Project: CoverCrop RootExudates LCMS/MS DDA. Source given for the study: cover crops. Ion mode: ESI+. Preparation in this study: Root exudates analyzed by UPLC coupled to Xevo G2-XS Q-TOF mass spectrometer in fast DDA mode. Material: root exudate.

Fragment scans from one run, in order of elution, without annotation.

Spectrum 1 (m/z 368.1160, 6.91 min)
327.1410 999
328.1570 133
271.0763 85
149.0239 53
231.9989 50
207.0681 50
267.1275 49
227.0843 46
328.1375 41
207.0976 39
251.1849 37
209.1278 33
180.1314 32
211.0658 31

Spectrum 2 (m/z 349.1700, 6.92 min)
189.0488 999
289.1045 974
119.0493 675
204.9827 382
94.0298 377
251.1366 327
275.1275 314
159.1137 302
222.1154 302
204.9756 292
259.2267 270
173.0977 264
215.0292 264
264.1352 264

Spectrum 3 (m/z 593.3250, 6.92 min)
289.1919 999
327.1476 203
593.3225 181
290.1930 137
401.1911 52
435.9579 44
438.1142 35
119.0170 31
456.4404 31

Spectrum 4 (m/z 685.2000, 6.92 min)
461.1417 999
581.1797 761
265.1009 700
626.3571 485
537.3530 445
515.9497 426
300.1659 415
327.1469 396
453.1028 386
207.0635 376
453.1278 366
440.0363 346
266.1127 336
430.8155 336

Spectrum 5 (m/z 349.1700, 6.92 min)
289.1046 999
204.9825 644
291.1548 497
222.1677 443
206.1804 402
149.0257 361
119.0400 343
167.1109 330
119.0585 313
189.0441 272
331.2847 238
305.6892 236
237.0066 231
223.0695 213

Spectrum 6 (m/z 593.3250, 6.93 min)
289.1908 999
593.3176 308
290.1955 157
327.1390 116
294.1289 68
387.2441 64
316.1425 60
553.3160 56
575.3375 49
281.0710 48
500.2387 45
169.0592 37
100.1110 36
529.7338 36

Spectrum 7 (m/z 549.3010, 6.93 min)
411.0356 999
136.0851 395
353.0025 341
469.0889 326
495.7567 304
265.1246 236
444.7463 156
429.7686 145
297.1953 136
415.2264 136
542.9736 116
527.2849 108
396.9972 97
454.2113 94

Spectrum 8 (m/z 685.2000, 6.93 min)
453.1191 999
461.1445 896
266.1227 675
265.1139 658
249.0577 595
265.0992 563
207.0651 491
644.8897 444
342.2421 404
207.0309 365
257.1688 357
404.9390 349
336.1942 317
261.1344 293

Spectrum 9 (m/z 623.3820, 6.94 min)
500.7275 999
300.2150 719
112.1140 542
322.1372 523
588.3221 486
382.9404 467
463.1699 429
498.3795 411
614.3215 411
373.1228 402
493.6501 402
428.0151 355
198.1527 336
343.1045 336

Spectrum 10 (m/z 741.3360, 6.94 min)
350.6650 999
140.0802 747
646.9397 702
579.1833 531
469.0859 501
475.0966 378
512.2984 324
665.1943 315
572.2444 270
709.8223 270
255.2177 252
298.1499 252
469.0741 252
667.3273 252

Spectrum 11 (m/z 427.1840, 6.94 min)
427.1779 999
254.0935 595
328.1762 561
384.2640 550
304.9150 516
387.1545 509
329.1457 505
171.1119 449
235.0943 449
392.2183 426
191.9048 381
387.1734 381
347.1344 370
354.1860 370

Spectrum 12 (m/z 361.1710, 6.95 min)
252.1860 999
230.1190 885
114.0931 878
244.0924 567
167.0899 507
198.8947 500
326.2838 477
361.1658 393
196.1765 378
127.0837 363
198.8619 348
229.0927 295
203.0876 287
149.0283 266

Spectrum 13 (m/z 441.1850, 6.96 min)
229.0487 999
100.1151 490
277.1186 393
149.0307 368
395.0578 367
303.0915 296
323.1373 290
91.0570 271
205.9888 271
271.1063 271
148.1237 264
207.0641 258
410.1677 251
292.1371 239

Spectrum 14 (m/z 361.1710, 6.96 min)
230.1273 999
114.0938 994
234.0330 929
343.2822 878
174.0620 865
344.3114 853
191.0726 840
127.1297 713
173.1407 573
196.1786 535
343.1588 496
265.1096 484
230.2214 458
166.0988 433

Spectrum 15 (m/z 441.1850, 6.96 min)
229.0551 999
229.0442 944
207.0605 640
364.1146 576
149.0213 560
213.1155 512
314.1715 512
276.1607 488
127.1111 424
235.1012 408
260.1749 408
380.1169 360
267.0770 328
288.1198 304

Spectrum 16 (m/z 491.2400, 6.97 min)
491.2358 999
229.0551 312
149.0323 258
177.1045 210
392.2585 210
403.1742 205
473.2320 205
391.1898 197
229.0694 175
255.1346 170
258.2936 170
279.1390 166
327.1223 166
307.2261 148

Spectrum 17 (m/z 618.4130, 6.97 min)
597.2473 999
431.2495 526
579.0089 526
535.9548 516
533.4238 505
618.4117 505
475.1000 494
542.8688 483
263.0881 440
339.2835 430
89.0625 419
537.1252 419
137.0580 408
557.1017 408

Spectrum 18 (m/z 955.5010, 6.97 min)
435.3253 999
453.3361 840
611.3684 339
488.1746 335
629.3799 296
454.3513 274
436.3248 198
647.4023 174
819.3439 166
613.3693 161
436.3434 155
691.2881 142
175.1486 129
516.0079 129

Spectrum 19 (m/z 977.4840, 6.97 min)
977.4738 999
835.3270 23
937.0009 19
683.5023 16
453.1109 16
465.1659 15
831.1892 15
925.5967 15
926.3903 13
796.4772 13
438.3416 12
609.0698 12
767.3949 12
789.0927 12

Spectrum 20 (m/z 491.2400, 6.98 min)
369.1461 999
193.0503 947
169.0869 806
433.1148 789
167.0278 771
365.1292 736
474.2001 736
259.1414 701
308.2668 701
165.1104 649
365.9736 649
236.1213 631
481.2613 614
161.0607 596

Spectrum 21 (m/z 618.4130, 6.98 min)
103.0771 999
565.9413 837
205.1516 656
516.3331 651
582.3456 651
219.1567 538
103.0824 525
322.2311 518
483.1386 492
443.0915 478
112.1154 452
168.0772 412
181.0799 412
586.6805 385

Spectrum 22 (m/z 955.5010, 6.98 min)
453.3387 999
435.3218 354
454.3394 246
435.3367 244
629.3713 233
788.5134 171
611.3567 157
395.2852 140
270.2043 110
436.3330 110
418.3433 101
335.9665 93
454.3562 89
324.1438 87

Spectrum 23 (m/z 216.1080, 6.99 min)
134.0611 999
116.0516 215
134.0736 141
67.0565 107
119.0866 87
175.0592 82
56.9685 73
135.0634 70
89.0482 67
146.0671 62
158.1024 46
199.0940 46
146.0381 45
117.0753 41

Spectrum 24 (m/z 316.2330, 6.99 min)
298.2528 999
299.2620 64
299.2502 58
151.0473 54
186.1349 45
152.0515 40
273.1572 36
201.1281 33

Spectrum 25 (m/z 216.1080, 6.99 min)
134.0612 999
116.0524 418
134.0694 225
175.0631 176
160.0733 162
133.1023 121
128.0609 119
109.0312 87
143.0864 87
156.0884 75
171.1214 75
175.1562 68
92.9017 64
91.0542 62

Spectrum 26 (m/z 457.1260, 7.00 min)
341.0659 999
149.0243 503
189.0587 324
193.0539 301
193.0450 262
297.0421 250
342.0680 148
207.0704 117
421.3151 103
238.2174 84
251.0962 84
437.2347 76
345.1532 64
189.0493 62

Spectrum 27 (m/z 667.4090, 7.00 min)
585.8574 999
302.1767 935
624.3616 935
335.1695 850
623.1344 701
315.0862 616
535.8609 616
585.1012 616
127.1348 595
483.1723 595
382.1605 574
139.0755 553
419.1118 553
514.7108 531

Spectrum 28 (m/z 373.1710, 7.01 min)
329.2110 999
287.1631 425
114.0932 247
292.2289 244
224.9560 185
317.1722 178
165.0900 156
330.2040 156
314.1992 149
171.0731 138
247.1327 138
136.9407 134
244.1320 131
328.2065 127

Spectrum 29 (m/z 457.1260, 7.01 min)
341.0698 999
193.0497 321
149.0246 254
189.0510 158
189.0570 91
297.0367 81
342.0730 81
149.0350 71
207.0630 65
417.2259 65
233.0784 62
416.0897 53
238.2256 49
239.1864 45

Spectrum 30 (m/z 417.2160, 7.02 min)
371.2448 999
417.2151 566
284.1688 322
291.0753 265
301.1559 203
399.2544 199
313.2048 190
377.1954 184
152.8461 180
177.0964 175
147.1203 165
260.1714 142
317.9689 142
335.1082 137

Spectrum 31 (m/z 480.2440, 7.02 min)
480.2422 999
334.1536 665
265.1108 650
462.2270 555
256.1666 454
351.1456 396
265.0989 385
99.0494 379
384.7058 379
207.0760 362
137.0550 353
393.2134 353
210.1585 337
363.1024 337

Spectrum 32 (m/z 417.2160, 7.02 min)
417.2208 999
371.2366 915
372.2433 207
211.0804 173
155.1153 145
334.8392 127
399.2158 124
400.3214 121
334.8180 111
313.2066 99
371.1388 99
377.1209 99
399.2339 96
223.1777 93

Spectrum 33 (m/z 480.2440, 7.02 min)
480.2390 999
320.0954 760
98.0273 653
297.0784 626
265.1194 600
265.1453 576
207.0677 560
238.1405 533
351.1045 533
418.7256 506
247.0994 480
265.1011 480
368.2038 413
315.2211 387

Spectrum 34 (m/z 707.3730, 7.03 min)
207.0800 999
430.2072 948
690.4329 728
690.3169 677
404.7171 660
596.6409 626
397.1385 610
681.1975 610
610.7512 576
655.8470 559
609.1516 542
341.1304 525
368.2383 508
689.4954 491

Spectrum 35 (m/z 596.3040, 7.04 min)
567.3226 999
567.8026 968
579.2806 968
475.8113 951
511.1300 934
370.2279 900
423.9108 883
515.1400 866
580.2415 832
227.1377 747
430.2045 730
304.2347 628
419.2176 628
201.1193 611

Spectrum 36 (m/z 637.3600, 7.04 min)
355.2762 999
448.7965 944
473.0546 907
594.3216 796
287.2030 759
226.0907 740
431.2758 740
301.1658 722
112.1135 684
580.3851 684
610.8505 648
599.2633 629
416.2973 611
584.8426 592

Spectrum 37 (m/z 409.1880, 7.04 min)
171.0047 999
296.1979 583
293.1741 474
261.1988 437
115.0797 365
409.1897 331
305.0956 328
149.0729 321
235.1304 321
368.1552 314
368.1738 292
154.0586 262
295.1581 262
287.1237 241

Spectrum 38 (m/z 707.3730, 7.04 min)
707.3812 999
690.3214 67
365.0827 42
187.1313 38
670.3008 34
383.2241 30
501.6796 28
209.1394 25
637.4043 25
500.3507 23
478.1912 22
487.1118 22
269.0912 21
561.2914 21

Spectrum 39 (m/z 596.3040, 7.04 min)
587.2616 999
431.2093 740
565.8025 731
428.2220 638
567.2973 527
217.1219 416
132.0705 370
560.3624 361
357.1066 333
370.2392 333
306.1001 314
432.7004 305
280.1421 296
228.9919 287

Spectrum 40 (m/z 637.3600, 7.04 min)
275.1962 999
570.1045 999
415.1983 763
100.1203 745
359.1438 726
277.1708 709
606.3297 672
594.1172 654
89.0629 563
176.0835 545
507.2303 545
549.3063 527
263.0874 491
297.1922 454

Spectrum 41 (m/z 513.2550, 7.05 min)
495.2259 999
361.9954 823
245.1162 764
329.1736 764
451.3111 734
305.1092 690
432.2455 690
315.1761 646
302.1385 558
385.0702 558
496.5957 544
346.2186 529
473.1425 529
248.2686 514

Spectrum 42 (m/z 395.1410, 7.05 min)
355.1827 999
355.1973 565
360.2208 436
247.1108 336
254.8812 293
251.0401 262
303.1722 262
355.1481 262
358.2276 255
166.1219 249
148.0836 243
179.0487 243
378.2109 229
151.0759 224

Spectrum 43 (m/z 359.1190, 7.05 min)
324.2725 999
277.0963 988
313.1135 843
194.1410 799
147.9937 621
152.0769 610
150.0366 588
151.1152 522
230.0238 500
163.0799 488
232.1231 488
233.1574 488
342.2847 477
319.1430 400

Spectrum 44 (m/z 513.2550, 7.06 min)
404.7298 999
149.0237 922
112.1152 845
495.1330 749
305.1091 730
346.1248 672
200.2382 653
254.2141 653
266.1122 634
282.2325 634
436.2581 634
183.9816 576
359.0654 576
424.0599 576

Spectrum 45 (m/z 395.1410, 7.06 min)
257.1059 999
140.0839 666
287.1985 551
336.1056 531
84.0761 447
267.2118 406
99.0842 375
321.1550 375
263.1414 343
335.8765 343
354.2152 343
253.0035 323
175.1000 312
214.1862 291

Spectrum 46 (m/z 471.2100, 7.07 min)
207.0673 999
265.1084 849
149.0243 552
266.1138 258
189.0544 216
207.0810 126
265.1229 120
449.9514 103
391.6887 83
231.1091 81
442.2466 72
454.2874 64
208.0709 60
123.0806 59

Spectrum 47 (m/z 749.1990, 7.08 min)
749.1994 999
601.1758 145
587.3706 77
601.2030 75
677.2631 69
606.8346 64
693.4006 63
706.4470 63
666.8871 61
239.1028 52
240.2411 52
712.2775 46
89.0615 45
103.0699 42

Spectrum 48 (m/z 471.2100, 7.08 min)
207.0670 999
265.1078 892
149.0230 329
149.0318 194
189.0581 185
266.1092 125
238.9404 72
190.0603 57
189.0653 54
240.8526 48
324.1727 44
425.1929 43
431.1235 42
439.1907 42

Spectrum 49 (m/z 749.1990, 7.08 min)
749.2068 999
538.2496 230
590.1656 136
710.7834 125
431.1255 121
488.2075 94
696.5352 89
732.4037 89
732.4357 83
387.0796 80
628.7905 80
459.1032 78
587.1277 74
370.7258 69

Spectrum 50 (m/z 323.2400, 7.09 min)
124.0758 999
142.0869 348
125.0600 333
224.1696 243
196.1733 202
96.0808 164
306.2295 150
224.1591 139
140.1101 116
81.0720 96
100.1140 94
223.1824 87
266.1182 77
143.0981 74

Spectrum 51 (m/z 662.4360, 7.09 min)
560.2813 999
494.3848 731
114.0617 587
634.3219 484
130.0399 412
628.3129 412
653.3753 402
314.1237 392
497.6630 371
349.1594 361
623.2028 361
489.2653 350
233.1351 340
657.3701 340

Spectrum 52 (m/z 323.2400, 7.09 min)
124.0755 999
224.1642 522
142.0860 473
196.1703 356
306.2229 301
96.0795 226
96.0877 193
84.0965 192
114.0915 182
100.1138 136
141.0300 121
97.0692 115
101.0862 106
189.1544 100

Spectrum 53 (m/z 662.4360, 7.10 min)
103.0776 999
263.1898 925
657.3818 911
192.1322 852
557.1442 837
492.1172 823
609.4821 705
349.1071 661
419.2176 661
147.1054 647
341.1315 632
458.2179 558
323.1730 529
117.0985 500

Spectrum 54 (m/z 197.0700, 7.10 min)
140.0286 999
141.0331 283
140.0418 184
154.0765 184
111.0251 139
101.0072 112
126.0202 89
112.0380 79
153.0696 77
127.0198 72
53.0351 70
110.1112 66
113.0422 66
153.0324 63

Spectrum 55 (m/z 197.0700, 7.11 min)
140.0280 999
140.0367 739
141.0346 363
115.0588 196
152.0689 123
111.0247 103
115.9711 87
166.0701 74
180.0934 74
80.0529 63
153.0431 59
182.1062 59
182.0973 56
183.1008 49

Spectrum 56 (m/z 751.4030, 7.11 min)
751.4116 999
473.1526 48
295.2135 32
265.1161 27
147.1152 25
508.6612 23
417.2321 21
131.1033 20
623.0889 17
474.5789 17
734.5941 17
711.3515 16
558.2550 15
422.2153 15

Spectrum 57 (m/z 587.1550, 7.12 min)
411.2497 999
325.1016 837

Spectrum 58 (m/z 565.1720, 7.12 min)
457.1362 999
458.1335 120
227.1165 93
303.1158 62
543.7925 55
121.0621 48

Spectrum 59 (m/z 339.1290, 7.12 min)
276.2081 999
239.0885 980
255.1705 961
250.0749 864
151.1524 807
157.0973 787
191.1429 768
253.2059 768
150.0172 749
281.1757 749
322.2487 711
118.0796 672
263.1639 653
293.2130 634

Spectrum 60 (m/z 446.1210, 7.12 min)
149.0231 999
207.0659 755
353.0667 537
205.0479 502
189.0583 465
297.0418 460
263.0893 406
311.0591 320
355.0793 310
355.0942 262
149.0304 230
411.1196 184
345.1960 160
263.0982 142
